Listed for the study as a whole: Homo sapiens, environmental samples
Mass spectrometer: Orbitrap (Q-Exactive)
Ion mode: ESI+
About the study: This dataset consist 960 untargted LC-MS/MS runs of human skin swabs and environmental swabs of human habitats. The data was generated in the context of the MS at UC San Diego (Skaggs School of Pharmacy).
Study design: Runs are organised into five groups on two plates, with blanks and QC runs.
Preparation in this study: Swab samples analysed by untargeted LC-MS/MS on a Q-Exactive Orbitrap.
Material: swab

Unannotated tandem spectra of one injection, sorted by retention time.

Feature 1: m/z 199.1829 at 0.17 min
81.0711(142)
83.0869(305)
93.0714(262)
95.0500(310)
95.0870(195)
97.1022(152)
99.0456(234)
100.0760(712)
107.0872(183)
109.1027(175)
111.1182(94)
114.0567(206)
135.0821(162)
139.0766(96)
140.0469(314)
169.0494(349)
181.0861(311)
199.1811(999)

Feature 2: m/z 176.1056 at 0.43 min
82.0532(340)
83.0616(73)
88.0229(269)
93.0457(66)
94.0536(139)
95.0618(157)
98.9855(185)
108.0699(199)
121.0662(58)
134.0729(558)
135.0793(999)
136.0846(57)
148.0878(41)
149.0961(42)
150.0563(45)
161.0834(53)
176.1056(806)

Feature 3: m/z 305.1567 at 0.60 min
85.0296(39)
86.0979(59)
103.0404(15)
127.0408(60)
129.0672(15)
132.1035(19)
147.0777(39)
158.0618(21)
172.0071(23)
175.0739(57)
180.9633(20)
190.0183(21)
207.0347(19)
230.0473(147)
253.8828(23)
260.0620(101)
278.0725(54)
305.1567(999)

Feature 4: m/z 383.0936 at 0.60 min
86.0982(156)
97.0298(151)
120.0818(337)
166.0883(227)
185.0447(686)
187.0336(141)
221.0446(313)
252.0727(999)
318.0095(167)

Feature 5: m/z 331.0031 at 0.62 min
86.0978(41)
98.9846(999)
149.0618(136)
174.9946(60)
176.9917(107)

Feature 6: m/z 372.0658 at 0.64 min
85.0294(50)
89.0607(66)
98.9846(999)
133.0869(61)
174.9925(395)
176.9906(44)
194.1950(40)
201.0464(54)
233.0730(51)
251.0036(159)
252.9984(87)
267.2968(47)
329.0113(48)
356.1451(45)

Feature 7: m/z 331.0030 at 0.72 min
98.9846(999)
149.0598(142)
174.9924(57)
176.9918(113)

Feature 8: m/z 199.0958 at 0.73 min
93.0704(318)
95.0496(725)
97.0653(236)
99.0445(454)
109.0650(203)
111.0807(234)
121.0651(305)
123.0442(469)
128.9508(297)
135.0805(441)
139.0754(526)
140.0468(999)
153.0909(249)
154.0882(258)
155.0721(350)
163.0753(289)
181.0858(783)
199.0944(781)

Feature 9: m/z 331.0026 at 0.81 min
98.9846(999)
149.0597(168)
174.9921(57)
176.9893(118)

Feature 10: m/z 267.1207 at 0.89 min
89.0610(299)
95.0504(615)
95.0867(338)
99.0453(330)
107.0867(359)
109.0661(335)
111.0821(310)
125.0978(663)
136.0636(999)
143.1086(659)
171.0870(518)
183.0147(310)
209.0818(940)
216.8940(310)
217.0764(322)
225.1354(661)
243.9707(650)
244.8892(690)

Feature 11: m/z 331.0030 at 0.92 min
98.9846(999)
149.0617(155)
174.9921(57)
176.9892(112)
199.0645(48)
217.0746(89)

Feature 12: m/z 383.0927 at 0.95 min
85.0300(141)
98.9851(305)
101.1257(125)
167.8582(138)
183.1018(202)
185.0423(999)
221.0450(601)
225.0441(179)
240.9804(136)
283.8371(134)
352.8566(175)

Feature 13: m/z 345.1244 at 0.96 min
87.0453(45)
107.0865(77)
123.0453(47)
125.0962(202)
143.1083(149)
153.0565(96)
185.0121(216)
185.0808(228)
193.0509(43)
203.0224(999)
215.0401(110)
217.0776(148)
221.0365(392)
223.0478(219)
245.0719(55)
295.1054(45)
327.1125(348)
345.1275(376)

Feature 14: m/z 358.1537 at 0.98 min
85.0298(126)
145.0494(100)
199.0671(426)
200.0701(49)
217.0745(719)
218.0805(56)
227.0585(208)
235.0852(104)
245.0457(48)
245.0695(999)
246.0768(139)
263.0802(127)
341.1683(59)

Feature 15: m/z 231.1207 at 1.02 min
79.0555(24)
81.0712(52)
86.0979(57)
95.0503(45)
97.0662(88)
107.0861(80)
111.0819(49)
113.0613(61)
123.0819(43)
125.0977(58)
130.1243(52)
141.0925(43)
167.1079(24)
186.1144(40)
205.0397(33)
215.0392(67)
215.0937(53)
231.1201(999)

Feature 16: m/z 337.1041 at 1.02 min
125.0970(878)
143.1083(513)
181.0860(555)
192.0789(713)
206.0949(999)
215.0397(992)
217.0774(639)
267.0748(467)
271.3212(452)

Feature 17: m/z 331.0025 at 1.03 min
98.9846(999)
149.0597(176)
174.9946(52)
176.9891(127)
217.0750(79)

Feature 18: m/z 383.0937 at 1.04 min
104.1085(24)
127.0396(16)
185.0445(147)
220.0726(17)
221.0455(109)
221.0819(24)
222.0495(16)
253.0008(14)
270.9001(15)
383.0925(999)

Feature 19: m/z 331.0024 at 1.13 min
98.9846(999)
149.0597(142)
167.0702(53)
174.9921(69)
176.9890(107)

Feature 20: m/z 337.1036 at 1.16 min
80.0813(171)
92.9238(168)
99.0453(199)
123.0835(176)
143.0881(193)
181.0861(999)
183.0834(186)
192.0785(288)
206.0943(234)
268.0778(201)

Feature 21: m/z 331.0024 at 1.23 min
98.9846(999)
149.0598(131)
167.0700(57)
174.9922(62)
176.9892(114)

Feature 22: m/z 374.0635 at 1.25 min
98.9845(999)
123.0450(102)
137.0606(70)
174.9943(237)
176.9901(179)
251.0051(68)
253.0001(209)
299.0945(87)
329.1079(302)
371.3444(55)

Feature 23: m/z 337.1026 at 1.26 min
77.0453(738)
83.0732(614)
140.0250(981)
157.0994(782)
181.0856(819)
185.0834(999)
206.0573(969)
219.1847(779)
231.9220(706)

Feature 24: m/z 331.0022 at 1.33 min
87.0447(59)
98.9846(999)
137.0599(61)
149.0598(177)
151.0409(50)
167.0706(79)
174.9946(71)
176.9892(132)

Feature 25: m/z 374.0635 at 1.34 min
84.9609(104)
98.9846(999)
104.0008(58)
174.9946(243)
176.9910(211)
241.0031(114)
251.0032(63)
253.0002(112)
299.0955(58)
311.0925(56)
329.0089(73)
329.1047(118)

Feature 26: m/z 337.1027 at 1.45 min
81.9562(135)
85.0296(216)
123.0450(243)
139.0407(999)
184.1716(375)
185.0839(795)
259.0688(277)
268.0727(364)
315.0377(202)
321.1359(267)

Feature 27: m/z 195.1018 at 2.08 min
89.0602(301)
93.0704(317)
95.0496(310)
99.0445(235)
107.0496(202)
107.0859(391)
109.0651(332)
119.0859(192)
123.0807(203)
135.0805(999)
137.0599(323)
137.0962(372)
149.0961(334)
151.0391(264)
153.0910(311)
177.0911(360)
179.1067(236)
195.1042(727)

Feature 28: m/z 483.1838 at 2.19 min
87.0453(6)
107.0505(6)
123.0454(6)
137.0596(20)
138.0649(8)
184.0591(7)
184.0759(7)
193.0650(5)
223.1414(17)
250.0781(15)
257.0853(7)
275.0789(6)
283.1561(11)
303.0906(7)
351.1483(6)
483.1838(999)

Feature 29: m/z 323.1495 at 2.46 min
81.0705(116)
89.0602(81)
95.0496(58)
99.0445(87)
99.0809(245)
107.0858(53)
109.0652(61)
123.0807(58)
125.0964(47)
133.0860(59)
153.0912(44)
165.0903(46)
171.1015(999)
172.1048(114)
181.0496(185)
305.1365(157)
305.1967(87)
323.1468(963)

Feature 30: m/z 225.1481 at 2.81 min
81.0705(166)
93.0703(187)
95.0861(168)
99.0445(414)
107.0859(207)
109.0651(158)
109.1015(234)
119.0857(152)
121.1014(202)
123.0807(288)
125.0963(197)
137.0962(323)
149.0961(267)
151.1118(171)
167.1067(261)
207.1380(999)
208.1422(185)
225.1462(683)

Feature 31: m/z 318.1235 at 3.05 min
98.9846(160)
139.0155(999)
197.0573(476)
273.0650(281)
275.0623(92)

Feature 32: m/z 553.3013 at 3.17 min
553.2182(33)
553.3010(999)

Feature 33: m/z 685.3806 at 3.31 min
137.0595(5)
181.0521(6)
685.3796(999)

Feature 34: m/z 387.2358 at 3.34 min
81.0705(22)
95.0496(19)
99.0445(32)
107.0860(23)
109.0653(26)
111.0807(26)
121.1013(18)
123.0822(20)
125.0965(27)
135.0804(20)
137.0597(27)
163.1119(23)
167.0702(37)
177.0571(18)
181.0496(34)
291.1950(24)
327.1226(18)
387.2352(999)

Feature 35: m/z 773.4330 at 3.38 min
79.0557(14)
81.0340(19)
83.0504(11)
91.0555(8)
93.0712(8)
95.0506(13)
95.0865(7)
105.0714(13)
107.0504(9)
125.0612(9)
137.0615(8)
167.0724(12)
181.0515(10)
773.4319(999)

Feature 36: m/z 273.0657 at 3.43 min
98.9846(316)
99.0809(111)
139.0155(999)
197.0573(122)
273.0656(46)

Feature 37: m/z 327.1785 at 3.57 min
98.9846(999)
107.0859(49)
163.1116(49)
174.9920(159)
176.9889(40)
249.1844(40)
327.1774(444)

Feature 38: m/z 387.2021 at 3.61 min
83.0507(259)
83.0871(254)
97.0665(272)
97.1029(404)
101.0614(483)
107.0873(239)
111.0458(999)
125.0980(564)
129.0566(773)
137.0617(373)
143.0724(644)
147.0674(341)
167.0730(490)
189.1151(294)
201.1155(324)
227.1317(337)
309.1176(226)
337.1064(244)

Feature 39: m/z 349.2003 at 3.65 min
93.0704(42)
99.0445(79)
101.0601(971)
107.0858(44)
109.0652(40)
113.0599(57)
123.0807(43)
125.0962(46)
135.0804(40)
149.0962(42)
165.0910(41)
183.1020(63)
233.1534(51)
293.1743(43)
315.1953(45)
333.2056(74)
349.1984(999)

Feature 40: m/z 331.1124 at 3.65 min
98.9846(474)
137.0597(168)
139.0154(999)
149.0596(64)
167.0703(158)
197.0573(58)
211.0753(44)
215.0235(44)
255.0994(42)
288.0988(49)
331.1170(287)

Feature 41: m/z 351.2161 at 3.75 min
81.0704(194)
85.0653(191)
93.0704(156)
95.0861(161)
99.0446(263)
99.0808(309)
101.0602(316)
107.0860(164)
115.0756(230)
123.0821(139)
125.0979(249)
143.1067(229)
149.0962(163)
157.1223(474)
209.1170(166)
333.2057(201)
335.2445(185)
351.2143(999)

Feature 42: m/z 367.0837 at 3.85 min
98.9846(999)
99.0445(41)
107.0858(45)
117.0912(43)
125.0962(76)
139.0154(156)
174.9921(248)
176.9890(57)
189.1118(63)
250.9999(45)

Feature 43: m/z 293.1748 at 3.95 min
81.0704(407)
93.0704(408)
95.0860(551)
99.0444(552)
99.0809(480)
105.0703(373)
107.0858(544)
109.0652(317)
109.1015(389)
119.0871(401)
121.1013(382)
123.0806(459)
125.0598(366)
127.1118(305)
133.1011(366)
147.1168(386)
149.0960(419)
293.1775(999)

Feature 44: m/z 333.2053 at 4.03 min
81.0705(226)
93.0704(220)
95.0859(296)
99.0445(235)
107.0858(263)
133.1013(239)
137.0596(880)
151.1115(263)
167.0702(999)
171.1167(303)
173.1323(398)
197.1324(241)
199.1480(489)
257.1898(244)
269.1897(634)
287.2002(393)
288.0989(271)
333.2096(836)

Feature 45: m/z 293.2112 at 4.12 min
81.0704(494)
93.0704(722)
95.0496(782)
95.0859(730)
99.0445(553)
99.0809(603)
105.0702(476)
107.0858(859)
109.0651(494)
109.1014(562)
119.0858(524)
123.0806(585)
125.0962(467)
127.1118(612)
133.1012(520)
149.0962(513)
151.1117(999)
275.2047(501)

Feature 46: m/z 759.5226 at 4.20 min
79.0557(66)
81.0349(59)
91.0557(63)
95.0505(67)
105.0715(58)
137.0614(61)
167.0726(60)
177.0572(59)
307.2104(502)
308.2180(76)
333.1893(156)
449.3207(477)
450.3223(114)
475.3000(999)
476.3032(344)
591.4319(142)
592.4468(66)
617.4067(104)

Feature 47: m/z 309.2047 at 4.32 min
81.0705(690)
93.0703(610)
95.0860(798)
99.0445(999)
107.0859(698)
109.0651(598)
109.1016(520)
119.0859(505)
121.1014(611)
123.0805(607)
125.0963(604)
133.1013(478)
137.0598(502)
149.0983(513)
162.0677(593)
205.1225(475)
291.2000(755)
309.2093(892)

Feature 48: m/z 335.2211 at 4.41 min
81.0712(149)
85.0654(135)
93.0704(169)
95.0870(188)
107.0859(489)
109.1016(135)
119.0857(139)
121.1015(197)
123.0806(156)
125.0962(282)
147.1167(145)
149.0961(191)
151.1117(155)
167.1067(383)
175.1118(145)
271.2056(330)
289.2209(249)
335.2251(999)

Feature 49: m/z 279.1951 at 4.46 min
81.0705(861)
93.0714(487)
95.0495(531)
95.0859(999)
99.0455(486)
99.0808(413)
105.0714(455)
107.0859(520)
109.0651(593)
109.1015(527)
111.0807(350)
119.0871(392)
121.1014(496)
123.0820(359)
135.0807(395)
149.0233(598)
151.1116(609)
261.1845(384)

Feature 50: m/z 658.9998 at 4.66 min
98.9845(999)
174.9921(181)
176.9889(177)
250.9998(42)
252.9969(112)
254.9939(41)

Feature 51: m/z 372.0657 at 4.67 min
98.9846(999)
174.9922(314)
176.9891(82)
250.9999(146)
252.9970(79)
327.0077(43)
329.0053(41)

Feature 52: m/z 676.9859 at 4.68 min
77.0159(97)
79.0129(67)
98.9846(425)
139.0154(89)
174.9921(96)
176.9889(56)
272.9817(165)
274.9396(53)
274.9791(109)
292.9496(58)
332.9797(46)
348.9899(746)
349.9936(98)
350.9868(999)
351.9904(69)
352.9841(134)

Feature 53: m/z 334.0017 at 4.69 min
98.9845(999)
100.9887(107)
176.9890(167)

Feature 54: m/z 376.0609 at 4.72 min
81.0704(51)
98.9846(999)
125.0977(46)
139.0154(128)
174.9922(130)
176.9890(231)
252.9972(118)
254.9940(63)
331.0025(63)

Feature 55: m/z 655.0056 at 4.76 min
98.9846(999)
174.9921(280)
176.9890(87)
250.9998(114)
252.9970(79)

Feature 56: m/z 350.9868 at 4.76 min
81.0705(44)
98.9846(999)
99.0809(91)
139.0155(251)
174.9921(140)
176.9891(157)
252.9968(77)
271.2055(229)
272.9821(49)
274.9789(112)
350.9869(434)

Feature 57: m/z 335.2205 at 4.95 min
81.0705(103)
93.0704(82)
95.0860(107)
105.0705(46)
107.0859(102)
109.1014(83)
111.0810(50)
119.0859(59)
121.1014(57)
123.0804(68)
133.1011(58)
145.1016(44)
151.1120(46)
271.2054(62)
294.2425(62)
317.2108(48)
319.2314(63)
335.2192(999)

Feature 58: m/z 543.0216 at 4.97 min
98.9846(162)
139.0154(999)
215.0233(128)
217.0202(58)

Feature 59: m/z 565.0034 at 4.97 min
139.0155(999)
160.9974(270)
196.9741(131)
200.9324(188)
237.0054(174)
240.9636(220)
255.0158(202)
258.9740(145)
276.9405(120)
331.0238(148)
333.0210(179)
334.9822(248)
336.9795(112)
410.9902(235)
412.9875(296)
486.9983(161)
488.9954(517)
565.0037(698)

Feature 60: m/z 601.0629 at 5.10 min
98.9845(219)
139.0154(999)
215.0232(144)
217.0202(65)
